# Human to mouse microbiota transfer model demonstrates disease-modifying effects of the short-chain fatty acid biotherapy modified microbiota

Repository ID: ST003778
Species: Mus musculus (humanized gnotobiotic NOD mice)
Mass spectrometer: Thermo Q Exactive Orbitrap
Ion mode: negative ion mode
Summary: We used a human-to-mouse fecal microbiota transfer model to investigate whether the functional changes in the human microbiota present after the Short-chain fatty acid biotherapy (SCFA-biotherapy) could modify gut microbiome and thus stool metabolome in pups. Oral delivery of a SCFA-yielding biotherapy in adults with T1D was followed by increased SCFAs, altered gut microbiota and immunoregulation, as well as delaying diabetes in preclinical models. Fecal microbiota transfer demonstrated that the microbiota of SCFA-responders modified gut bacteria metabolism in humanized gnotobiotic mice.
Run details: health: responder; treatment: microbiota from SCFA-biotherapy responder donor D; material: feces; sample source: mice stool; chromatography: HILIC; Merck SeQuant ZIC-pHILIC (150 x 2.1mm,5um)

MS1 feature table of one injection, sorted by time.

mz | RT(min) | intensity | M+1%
403.1719 | 9.51 | 2.5e6 | -
386.1090 | 9.51 | 4.9e5 | -
223.1086 | 9.51 | 4.5e5 | -
378.1199 | 9.51 | 4.2e5 | -
207.0507 | 9.51 | 4.0e5 | -
389.1080 | 9.51 | 4.0e5 | -
201.0227 | 9.51 | 3.8e5 | -
401.0861 | 9.51 | 2.9e5 | -
231.0985 | 9.52 | 4.1e5 | -
134.0539 | 9.52 | 3.2e5 | -
221.0458 | 9.54 | 1.1e6 | -
428.0851 | 9.54 | 4.3e5 | -
223.0829 | 9.54 | 3.6e5 | -
157.0141 | 9.54 | 2.9e5 | -
203.0327 | 9.54 | 2.8e5 | -
208.0284 | 9.55 | 2.2e6 | -
246.0981 | 9.55 | 1.9e6 | -
187.0248 | 9.55 | 1.0e6 | -
827.1672 | 9.55 | 9.2e5 | 49
135.0451 | 9.55 | 8.5e5 | -
350.1084 | 9.55 | 5.1e5 | -
313.0920 | 9.55 | 4.6e5 | -
103.0399 | 9.55 | 4.5e5 | -
392.1462 | 9.55 | 4.3e5 | -
222.0883 | 9.55 | 4.0e5 | -
287.1252 | 9.55 | 3.0e5 | -
176.0564 | 9.57 | 1.9e6 | -
164.0577 | 9.57 | 1.9e6 | -
276.0504 | 9.57 | 1.0e6 | -
163.0400 | 9.57 | 6.4e5 | -
348.0933 | 9.57 | 3.1e5 | -
355.1506 | 9.57 | 3.0e5 | -
164.0479 | 9.58 | 3.0e6 | 24
413.0803 | 9.58 | 2.0e6 | 17
279.1346 | 9.58 | 5.6e5 | -
182.0946 | 9.58 | 3.8e5 | -
226.4031 | 9.58 | 3.6e5 | -
248.1136 | 9.58 | 3.1e5 | -
188.0563 | 9.60 | 1.5e6 | -
209.0546 | 9.60 | 7.2e5 | -
110.0246 | 9.60 | 5.1e5 | -
404.1739 | 9.60 | 5.0e5 | -
274.1294 | 9.60 | 3.6e5 | -
301.1405 | 9.60 | 3.4e5 | -
118.0508 | 9.60 | 3.0e5 | -
186.0489 | 9.61 | 1.4e6 | -
177.0403 | 9.61 | 1.2e6 | -
149.0818 | 9.61 | 6.4e5 | -
214.0356 | 9.61 | 6.0e5 | -
178.0179 | 9.61 | 4.9e5 | -
127.0512 | 9.61 | 4.2e5 | -
449.1297 | 9.61 | 4.1e5 | -
335.1243 | 9.61 | 3.9e5 | -
210.0880 | 9.61 | 3.7e5 | -
203.1036 | 9.61 | 2.9e5 | -
368.1458 | 9.63 | 3.6e5 | -
307.1298 | 9.64 | 1.7e6 | 20
302.0877 | 9.64 | 1.4e6 | -
142.0872 | 9.64 | 1.2e6 | -
191.0197 | 9.64 | 8.3e5 | -
292.1405 | 9.64 | 6.0e5 | -
236.0676 | 9.64 | 4.5e5 | -
291.0720 | 9.64 | 3.6e5 | -
180.9812 | 9.64 | 3.5e5 | -
125.0355 | 9.64 | 3.0e5 | -
242.2205 | 9.64 | 2.9e5 | -
160.0614 | 9.66 | 2.1e6 | -
234.0983 | 9.66 | 1.1e6 | -
266.0666 | 9.66 | 8.1e5 | -
273.0881 | 9.66 | 7.9e5 | -
351.1560 | 9.66 | 4.6e5 | -
246.0615 | 9.66 | 4.5e5 | -
412.0549 | 9.66 | 3.5e5 | -
310.1771 | 9.66 | 3.3e5 | -
434.1663 | 9.66 | 3.2e5 | -
239.0672 | 9.66 | 3.2e5 | -
340.6094 | 9.66 | 3.1e5 | -
168.0302 | 9.66 | 3.1e5 | -
358.1980 | 9.66 | 3.0e5 | -
395.1459 | 9.66 | 3.0e5 | -
267.0986 | 9.66 | 2.9e5 | -
245.0669 | 9.67 | 1.7e6 | -
211.0280 | 9.67 | 1.1e6 | -
139.0512 | 9.67 | 5.9e5 | -
256.1187 | 9.67 | 4.9e5 | -
290.0680 | 9.67 | 3.7e5 | -
201.0878 | 9.67 | 3.5e5 | -
234.0881 | 9.67 | 3.3e5 | -
245.0934 | 9.69 | 3.0e6 | -
206.0127 | 9.69 | 7.1e5 | -
184.0251 | 9.69 | 4.7e5 | -
354.1188 | 9.69 | 3.7e5 | -
342.1670 | 9.70 | 1.4e6 | -
191.0018 | 9.70 | 1.3e6 | -
176.9862 | 9.70 | 9.5e5 | -
231.1237 | 9.70 | 5.7e5 | -
179.0018 | 9.70 | 3.7e5 | -
278.0891 | 9.70 | 3.6e5 | -
110.9579 | 9.70 | 3.4e5 | -
220.0364 | 9.72 | 5.9e5 | -
189.0334 | 9.72 | 4.3e5 | -
477.1288 | 9.72 | 4.1e5 | -
370.1449 | 9.72 | 3.8e5 | -
179.0460 | 9.72 | 3.3e5 | -
288.0547 | 9.72 | 3.0e5 | -
395.0969 | 9.72 | 2.8e5 | -
206.9812 | 9.72 | 2.8e5 | -
141.0557 | 9.73 | 8.2e5 | -
317.1028 | 9.73 | 6.6e5 | -
206.9765 | 9.73 | 4.3e5 | -
237.0605 | 9.73 | 3.0e5 | -
254.1027 | 9.75 | 1.2e6 | -
250.0384 | 9.75 | 2.9e5 | -
797.1568 | 9.76 | 8.5e5 | 50
223.0613 | 9.76 | 7.6e5 | -
147.0572 | 9.76 | 3.8e5 | -
296.1133 | 9.76 | 3.5e5 | -
309.1458 | 9.76 | 3.0e5 | -
403.1235 | 9.76 | 2.8e5 | -
275.0775 | 9.78 | 8.2e5 | -
193.0175 | 9.78 | 6.6e5 | -
523.2512 | 9.78 | 6.2e5 | -
262.0579 | 9.78 | 6.0e5 | -
302.1245 | 9.78 | 3.9e5 | -
397.1257 | 9.78 | 3.8e5 | -
268.0476 | 9.78 | 3.8e5 | -
217.0285 | 9.78 | 3.6e5 | -
273.1342 | 9.78 | 3.4e5 | -
317.0846 | 9.78 | 3.4e5 | -
399.0775 | 9.78 | 3.0e5 | -
291.1093 | 9.79 | 6.4e5 | -
342.0793 | 9.79 | 3.9e5 | -
197.1182 | 9.79 | 3.6e5 | -
250.0720 | 9.79 | 3.5e5 | -
220.0633 | 9.79 | 3.5e5 | -
348.0929 | 9.79 | 3.1e5 | -
258.0514 | 9.81 | 2.0e6 | 12
143.0349 | 9.81 | 1.3e6 | -
460.1199 | 9.81 | 8.8e5 | -
210.9916 | 9.81 | 6.8e5 | -
498.1349 | 9.81 | 3.3e5 | -
375.1190 | 9.82 | 7.1e5 | 37
387.1409 | 9.82 | 6.8e5 | -
324.0229 | 9.82 | 4.2e5 | -
156.0302 | 9.82 | 4.1e5 | -
162.0771 | 9.82 | 3.0e5 | -
382.1140 | 9.82 | 2.8e5 | -
398.0745 | 9.84 | 2.4e6 | -
327.0438 | 9.84 | 4.9e5 | -
416.1316 | 9.84 | 4.3e5 | -
233.0126 | 9.84 | 4.2e5 | -
181.0622 | 9.84 | 3.1e5 | -
324.1213 | 9.84 | 2.9e5 | -
220.0825 | 9.85 | 2.2e6 | -
290.1245 | 9.85 | 9.6e5 | -
181.0176 | 9.85 | 7.6e5 | -
270.1102 | 9.85 | 7.0e5 | -
370.1137 | 9.85 | 3.4e5 | -
413.1077 | 9.85 | 2.7e5 | -
200.0564 | 9.87 | 2.5e6 | -
265.0445 | 9.87 | 1.2e6 | -
306.0574 | 9.87 | 1.0e6 | -
279.0385 | 9.87 | 8.1e5 | -
216.0343 | 9.87 | 7.7e5 | -
282.0288 | 9.87 | 7.0e5 | -
186.9705 | 9.87 | 6.2e5 | -
173.0931 | 9.87 | 5.6e5 | -
281.0347 | 9.87 | 3.1e5 | -
216.0597 | 9.87 | 2.8e5 | -
244.0825 | 9.89 | 2.7e6 | -
279.1093 | 9.89 | 5.3e5 | -
249.0074 | 9.89 | 5.1e5 | -
251.1033 | 9.89 | 4.1e5 | -
271.0457 | 9.89 | 4.1e5 | -
349.1138 | 9.89 | 4.0e5 | -
563.1393 | 9.89 | 3.4e5 | -
327.0719 | 9.90 | 1.3e6 | -
261.1344 | 9.90 | 7.2e5 | -
170.0458 | 9.90 | 5.9e5 | -
149.0454 | 9.90 | 4.1e5 | -
305.0362 | 9.90 | 3.5e5 | -
333.0285 | 9.90 | 2.9e5 | -
174.0987 | 9.92 | 2.4e6 | -
240.0538 | 9.92 | 5.6e5 | -
228.0513 | 9.92 | 4.4e5 | -
316.1034 | 9.92 | 4.4e5 | -
414.1398 | 9.92 | 3.7e5 | -
361.1138 | 9.93 | 2.6e6 | 16
259.1184 | 9.93 | 1.4e6 | -
241.0720 | 9.93 | 1.1e6 | -
227.0673 | 9.93 | 1.1e6 | -
147.0451 | 9.93 | 6.1e5 | -
215.1036 | 9.93 | 4.9e5 | -
412.1241 | 9.93 | 4.7e5 | -
247.0281 | 9.93 | 4.5e5 | -
121.0294 | 9.93 | 3.5e5 | -
130.0509 | 9.93 | 3.4e5 | -
451.0662 | 9.95 | 2.4e6 | 18
165.0227 | 9.95 | 1.4e6 | -
275.1026 | 9.95 | 4.9e5 | -
192.0667 | 9.95 | 4.0e5 | -
225.0517 | 9.95 | 3.4e5 | -
156.0777 | 9.95 | 3.0e5 | -
248.0572 | 9.96 | 5.0e5 | -
315.1200 | 9.96 | 4.4e5 | -
365.1964 | 9.96 | 4.0e5 | -
263.0228 | 9.96 | 4.0e5 | -
384.1406 | 9.96 | 3.4e5 | -
324.0797 | 9.96 | 3.3e5 | -
122.0660 | 9.98 | 9.5e5 | -
184.0727 | 9.98 | 7.5e5 | -
336.1085 | 9.98 | 6.1e5 | -
143.0714 | 9.98 | 2.9e5 | -
292.1039 | 9.99 | 1.1e6 | -
270.0611 | 9.99 | 7.6e5 | -
379.1502 | 9.99 | 6.1e5 | -
114.0196 | 9.99 | 4.1e5 | -
318.0827 | 9.99 | 2.8e5 | -
218.1030 | 10.01 | 1.1e6 | -
412.0548 | 10.01 | 9.1e5 | -
357.0880 | 10.01 | 6.4e5 | -
268.0943 | 10.01 | 5.5e5 | -
282.0440 | 10.01 | 2.9e5 | -
322.0927 | 10.01 | 2.8e5 | -
205.0717 | 10.02 | 2.6e6 | -
265.1192 | 10.02 | 2.5e6 | 15
323.0771 | 10.02 | 1.9e6 | -
173.0818 | 10.02 | 1.5e6 | -
327.1191 | 10.02 | 9.6e5 | -
465.1511 | 10.02 | 5.0e5 | -
230.1143 | 10.02 | 4.5e5 | -
424.2084 | 10.02 | 4.4e5 | -
415.0005 | 10.02 | 4.0e5 | -
334.0599 | 10.02 | 3.4e5 | -
436.9825 | 10.02 | 3.0e5 | -
201.1132 | 10.04 | 9.9e5 | -
204.9813 | 10.04 | 7.2e5 | -
171.0411 | 10.04 | 4.5e5 | -
268.9713 | 10.04 | 4.1e5 | -
513.0906 | 10.04 | 2.9e5 | -
221.1031 | 10.04 | 2.8e5 | -
228.9786 | 10.05 | 2.8e6 | -
659.3330 | 10.05 | 6.3e5 | -
171.0298 | 10.05 | 4.5e5 | -
210.0605 | 10.05 | 4.3e5 | -
245.0775 | 10.05 | 3.4e5 | -
174.0407 | 10.07 | 9.1e5 | -
261.0620 | 10.07 | 8.2e5 | -
331.1022 | 10.07 | 7.0e5 | -
388.1206 | 10.07 | 4.0e5 | -
206.9701 | 10.08 | 6.5e5 | -
280.0830 | 10.08 | 4.7e5 | -
268.9969 | 10.08 | 4.0e5 | -
207.0290 | 10.10 | 9.3e5 | -
125.0242 | 10.10 | 9.0e5 | -
206.9590 | 10.10 | 9.0e5 | -
198.0881 | 10.10 | 8.4e5 | -
343.1505 | 10.10 | 7.7e5 | -
135.0562 | 10.10 | 4.0e5 | -
87.0086 | 10.10 | 3.8e5 | -
357.1301 | 10.10 | 3.7e5 | -
162.0559 | 10.10 | 3.4e5 | -
237.1242 | 10.10 | 2.8e5 | -
238.0830 | 10.10 | 2.8e5 | -
201.0517 | 10.11 | 1.4e6 | -
123.0563 | 10.11 | 6.9e5 | -
347.1254 | 10.11 | 4.3e5 | -
317.1354 | 10.13 | 3.5e5 | -
303.1197 | 10.13 | 3.2e5 | -
265.0816 | 10.13 | 2.8e5 | -
243.0984 | 10.14 | 1.1e6 | -
234.0629 | 10.14 | 3.9e5 | -
323.1251 | 10.14 | 2.9e5 | -
285.1093 | 10.16 | 1.3e6 | -
158.0457 | 10.16 | 1.3e6 | -
258.0980 | 10.16 | 1.2e6 | -
339.1195 | 10.16 | 5.9e5 | -
141.0193 | 10.16 | 5.1e5 | -
153.0668 | 10.16 | 3.8e5 | -
122.0612 | 10.16 | 3.5e5 | -
350.1355 | 10.16 | 3.5e5 | -
262.0705 | 10.16 | 2.8e5 | -
157.0131 | 10.17 | 1.5e6 | -
223.0820 | 10.17 | 6.2e5 | -
333.1303 | 10.17 | 4.5e5 | -
541.2071 | 10.17 | 3.9e5 | -
345.1310 | 10.17 | 3.5e5 | -
268.0474 | 10.17 | 3.2e5 | -
305.1163 | 10.19 | 6.1e5 | -
112.0515 | 10.19 | 3.8e5 | -
239.1034 | 10.19 | 3.5e5 | -
87.0087 | 10.20 | 4.6e5 | -
87.0450 | 10.20 | 3.6e5 | -
250.0646 | 10.20 | 2.9e5 | -
225.0768 | 10.22 | 4.4e5 | -
260.0869 | 10.22 | 3.9e5 | -
273.0382 | 10.23 | 2.5e6 | -
230.0665 | 10.23 | 1.2e6 | -
273.1819 | 10.23 | 1.1e6 | -
398.5762 | 10.23 | 1.1e6 | -
459.1139 | 10.23 | 1.0e6 | -
319.1032 | 10.23 | 3.5e5 | -
209.0469 | 10.23 | 3.3e5 | -
237.0407 | 10.23 | 3.1e5 | -
367.1507 | 10.23 | 3.0e5 | -
381.1304 | 10.23 | 2.8e5 | -
248.0655 | 10.23 | 2.8e5 | -
235.0822 | 10.25 | 2.7e6 | -
228.0988 | 10.25 | 2.6e6 | -
110.0358 | 10.25 | 9.3e5 | -
172.0249 | 10.25 | 6.8e5 | -
306.0978 | 10.25 | 6.5e5 | -
303.1579 | 10.25 | 5.6e5 | -
421.1295 | 10.25 | 5.5e5 | -
267.0177 | 10.25 | 5.1e5 | -
539.1395 | 10.25 | 4.0e5 | -
384.1418 | 10.25 | 3.6e5 | -
195.0328 | 10.25 | 3.6e5 | -
187.0248 | 10.25 | 3.4e5 | -
222.0409 | 10.25 | 2.9e5 | -
151.0400 | 10.26 | 2.0e6 | -
282.1212 | 10.26 | 1.3e6 | -
213.0236 | 10.26 | 9.4e5 | -
321.0815 | 10.26 | 4.5e5 | -
213.0074 | 10.28 | 2.6e6 | -
220.0726 | 10.28 | 1.8e6 | -
570.1341 | 10.28 | 4.9e5 | -
293.0879 | 10.28 | 4.6e5 | -
154.0145 | 10.28 | 3.9e5 | -
212.0316 | 10.29 | 1.6e6 | -
196.0726 | 10.29 | 7.4e5 | -
227.0864 | 10.29 | 5.4e5 | -
203.0830 | 10.29 | 3.9e5 | -
239.0671 | 10.31 | 2.2e6 | 13
201.0405 | 10.31 | 1.8e6 | -
176.0465 | 10.31 | 1.2e6 | -
307.1297 | 10.31 | 9.6e5 | -
159.0663 | 10.31 | 4.0e5 | -
155.0825 | 10.31 | 3.9e5 | -
195.0661 | 10.31 | 3.6e5 | -
214.0181 | 10.31 | 3.2e5 | -
270.0734 | 10.31 | 3.1e5 | -
432.1500 | 10.31 | 3.0e5 | -
153.0391 | 10.32 | 6.9e5 | -
246.0876 | 10.32 | 6.8e5 | -
404.1661 | 10.32 | 3.8e5 | -
387.1875 | 10.32 | 3.6e5 | -
135.0663 | 10.34 | 5.7e5 | -
433.1132 | 10.34 | 3.0e5 | -
227.0033 | 10.35 | 2.2e6 | -
396.1289 | 10.35 | 8.3e5 | -
380.0954 | 10.35 | 4.5e5 | -
210.0882 | 10.35 | 4.4e5 | -
514.3254 | 10.35 | 3.5e5 | -
211.9999 | 10.35 | 3.2e5 | -
298.1122 | 10.35 | 2.9e5 | -
307.0845 | 10.37 | 1.2e6 | -
245.0304 | 10.37 | 8.3e5 | -
253.1303 | 10.37 | 5.2e5 | -
292.0821 | 10.37 | 4.3e5 | -
100.0403 | 10.37 | 4.0e5 | -
353.1346 | 10.37 | 3.0e5 | -
135.0451 | 10.37 | 2.9e5 | -
363.1420 | 10.38 | 1.4e6 | -
153.0304 | 10.38 | 5.4e5 | -
263.0783 | 10.40 | 8.7e5 | -
289.1654 | 10.40 | 6.0e5 | -
457.1554 | 10.40 | 4.0e5 | -
266.1030 | 10.40 | 2.9e5 | -
383.1451 | 10.40 | 2.7e5 | -
297.1092 | 10.41 | 2.4e6 | -
284.0445 | 10.41 | 1.5e6 | -
218.0666 | 10.41 | 1.0e6 | -
159.5351 | 10.41 | 8.6e5 | -
129.0192 | 10.41 | 5.9e5 | -
294.0840 | 10.41 | 3.2e5 | -
401.1066 | 10.41 | 2.8e5 | -
91.0400 | 10.43 | 2.2e6 | -
320.0775 | 10.43 | 2.1e6 | -
157.0506 | 10.43 | 1.8e6 | -
767.1452 | 10.43 | 6.6e5 | 45
301.1047 | 10.43 | 5.6e5 | -
215.0756 | 10.43 | 3.5e5 | -
282.0619 | 10.43 | 3.4e5 | -
383.0694 | 10.44 | 2.5e6 | 44
271.0820 | 10.44 | 1.7e6 | -
317.1238 | 10.44 | 8.4e5 | -
321.1088 | 10.44 | 6.4e5 | -
177.0769 | 10.44 | 6.2e5 | -
265.0935 | 10.44 | 5.7e5 | -
246.9893 | 10.44 | 3.6e5 | -
162.0488 | 10.44 | 3.2e5 | -
123.0325 | 10.44 | 2.9e5 | -
258.0767 | 10.46 | 4.6e5 | -
273.0977 | 10.46 | 4.0e5 | -
326.0877 | 10.46 | 3.1e5 | -
177.0226 | 10.46 | 3.0e5 | -
329.0856 | 10.46 | 2.9e5 | -
309.0598 | 10.46 | 2.8e5 | -
155.0349 | 10.47 | 1.1e6 | -
